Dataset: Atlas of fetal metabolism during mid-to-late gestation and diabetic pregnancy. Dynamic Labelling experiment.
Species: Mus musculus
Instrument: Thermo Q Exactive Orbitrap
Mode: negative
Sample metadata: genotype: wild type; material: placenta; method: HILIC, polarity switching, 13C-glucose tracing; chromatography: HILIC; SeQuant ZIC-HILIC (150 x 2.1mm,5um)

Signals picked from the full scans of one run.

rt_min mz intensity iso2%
15.95 812.523 2.2e4 -
15.95 184.928 1.9e4 -
15.95 850.510 1.8e4 -
15.95 117.953 1.8e4 -
15.95 362.794 1.6e4 -
15.95 149.059 1.3e4 -
16.01 357.793 2.6e5 -
16.01 432.736 2.5e5 -
16.01 254.871 2.4e5 -
16.01 514.682 2.4e5 -
16.01 474.728 2.3e5 -
16.01 210.881 2.2e5 -
16.01 97.982 2.0e5 -
16.01 298.861 2.0e5 -
16.01 74.966 1.7e5 -
16.01 303.825 1.7e5 -
16.01 119.000 1.7e5 -
16.01 338.814 1.7e5 -
16.01 568.650 1.7e5 -
16.01 436.772 1.5e5 -
16.01 240.857 1.5e5 -
16.01 612.640 1.4e5 -
16.01 650.595 1.4e5 -
16.01 439.739 1.1e5 -
16.01 359.792 1.0e5 -
16.01 652.594 9.7e4 -
16.01 98.947 9.3e4 -
16.01 392.783 9.1e4 -
16.01 219.881 9.0e4 -
16.01 218.913 8.4e4 -
16.01 570.648 8.3e4 -
16.01 476.726 8.2e4 -
16.01 614.638 8.1e4 -
16.01 401.783 7.2e4 -
16.01 772.534 6.7e4 87
16.01 910.445 6.5e4 -
16.01 574.684 6.4e4 -
16.01 750.551 6.0e4 -
16.01 495.705 5.9e4 -
16.01 577.650 5.9e4 -
16.01 438.770 5.8e4 -
16.01 912.443 5.7e4 -
16.01 378.768 5.6e4 -
16.01 296.823 5.5e4 -
16.01 536.728 5.4e4 -
16.01 516.680 5.3e4 -
16.01 712.596 5.3e4 -
16.01 788.507 5.2e4 -
16.01 174.923 5.1e4 -
16.01 441.737 5.0e4 -
16.01 287.851 4.9e4 -
16.01 674.641 4.8e4 -
16.01 256.869 4.8e4 -
16.01 928.417 4.7e4 -
16.01 100.963 4.7e4 -
16.01 926.420 4.6e4 -
16.01 790.506 4.6e4 -
16.01 179.928 4.6e4 -
16.01 310.837 4.5e4 -
16.01 434.735 4.4e4 -
16.01 212.879 4.3e4 -
16.01 317.822 4.3e4 -
16.01 752.550 4.3e4 -
16.01 115.974 4.2e4 -
16.01 714.593 4.0e4 -
16.01 576.682 3.9e4 -
16.01 238.897 3.9e4 -
16.01 376.809 3.8e4 -
16.01 300.859 3.7e4 -
16.01 888.463 3.7e4 -
16.01 314.850 3.7e4 -
16.01 890.461 3.7e4 -
16.01 706.560 3.5e4 -
16.01 830.498 3.1e4 -
16.01 708.561 3.0e4 -
16.01 579.649 2.9e4 -
16.01 539.694 2.9e4 -
16.01 538.726 2.9e4 -
16.01 373.788 2.8e4 -
16.01 676.639 2.8e4 -
16.01 497.702 2.8e4 -
16.01 654.591 2.8e4 -
16.01 150.946 2.7e4 -
16.01 394.781 2.7e4 -
16.01 572.646 2.6e4 -
16.01 270.848 2.6e4 -
16.01 292.191 2.6e4 -
16.01 150.958 2.6e4 -
16.01 84.008 2.6e4 -
16.01 844.476 2.5e4 -
16.01 914.441 2.4e4 -
16.01 322.841 2.3e4 -
16.01 638.619 2.2e4 -
16.01 236.124 2.1e4 -
16.01 455.734 2.1e4 -
16.01 968.411 1.9e4 -
16.01 420.799 1.9e4 -
16.01 546.671 1.9e4 -
16.01 396.795 1.8e4 -
16.01 196.905 1.8e4 -
16.01 122.031 1.2e4 -
16.06 634.622 1.4e5 -
16.06 125.958 1.3e5 -
16.06 596.666 9.2e4 -
16.06 636.620 8.8e4 -
16.06 116.954 8.5e4 -
16.06 554.674 7.6e4 -
16.06 561.676 6.2e4 -
16.06 872.489 4.1e4 -
16.06 690.588 4.0e4 -
16.06 874.488 3.6e4 -
16.06 736.576 3.3e4 -
16.06 828.500 3.1e4 -
16.06 563.675 3.0e4 -
16.06 425.763 3.0e4 -
16.06 692.585 3.0e4 -
16.06 617.642 2.8e4 -
16.06 160.943 2.6e4 -
16.06 704.577 2.4e4 -
16.06 699.588 2.2e4 -
16.06 159.005 2.2e4 -
16.06 834.535 2.2e4 -
16.06 134.924 2.1e4 -
16.06 698.621 2.0e4 -
16.06 836.532 1.9e4 -
16.06 898.468 1.9e4 -
16.06 776.530 1.8e4 -
16.06 523.721 1.7e4 -
16.12 498.708 1.3e5 -
16.12 416.763 1.3e5 -
16.12 894.470 5.8e4 -
16.12 758.558 3.4e4 -
16.12 696.622 3.0e4 -
16.12 676.612 2.7e4 -
16.12 500.706 2.5e4 -
16.12 558.710 2.2e4 -
16.12 658.666 1.6e4 -
16.12 253.144 1.3e4 -
16.18 480.736 2.3e5 -
16.18 618.648 1.1e5 -
16.18 878.496 4.8e4 -
16.18 530.697 3.1e4 -
16.18 718.604 3.0e4 -
16.18 207.138 2.0e4 -
16.24 464.762 2.1e5 -
16.24 235.120 1.4e5 -
16.24 520.728 1.1e5 -
16.24 602.674 9.1e4 -
16.24 400.789 8.6e4 -
16.24 407.791 8.2e4 -
16.24 344.822 7.9e4 -
16.24 325.846 7.9e4 -
16.24 447.783 5.0e4 -
16.24 298.876 2.6e4 -
16.24 118.050 2.1e4 -
16.29 448.788 2.3e5 -
16.29 269.879 1.0e5 -
16.29 488.781 1.0e5 -
16.29 504.755 1.0e5 -
16.29 262.877 7.9e4 -
16.29 391.817 7.2e4 -
16.29 309.872 7.0e4 -
16.29 328.848 6.0e4 -
16.29 384.815 5.5e4 -
16.29 304.869 2.6e4 -
16.29 409.930 2.5e4 -
16.29 166.060 1.7e4 -
16.29 210.925 1.6e4 -
16.29 192.914 1.5e4 -
16.29 216.930 1.3e4 -
16.29 135.029 9.2e3 -
16.35 432.814 2.1e5 -
16.35 178.933 2.0e5 -
16.35 472.807 1.1e5 -
16.35 253.905 9.8e4 -
16.35 375.843 8.4e4 -
16.35 554.752 5.8e4 -
16.35 538.777 5.6e4 -
16.35 415.836 4.8e4 -
16.35 187.933 4.5e4 -
16.35 481.807 3.0e4 -
16.35 368.841 2.9e4 -
16.35 282.902 2.7e4 -
16.35 434.812 2.7e4 -
16.35 466.802 2.3e4 -
16.35 109.985 1.8e4 -
16.35 222.923 1.8e4 -
16.35 240.889 1.8e4 -
16.35 322.893 1.8e4 -
16.35 515.894 1.7e4 -
16.35 210.080 1.7e4 -
16.35 288.895 1.5e4 -
16.35 250.918 1.4e4 -
16.35 184.108 1.2e4 -
16.35 108.044 8.3e3 -
16.41 293.898 1.2e5 -
16.41 359.869 8.4e4 -
16.41 393.956 4.1e4 -
16.41 433.948 3.2e4 -
16.41 327.984 2.9e4 -
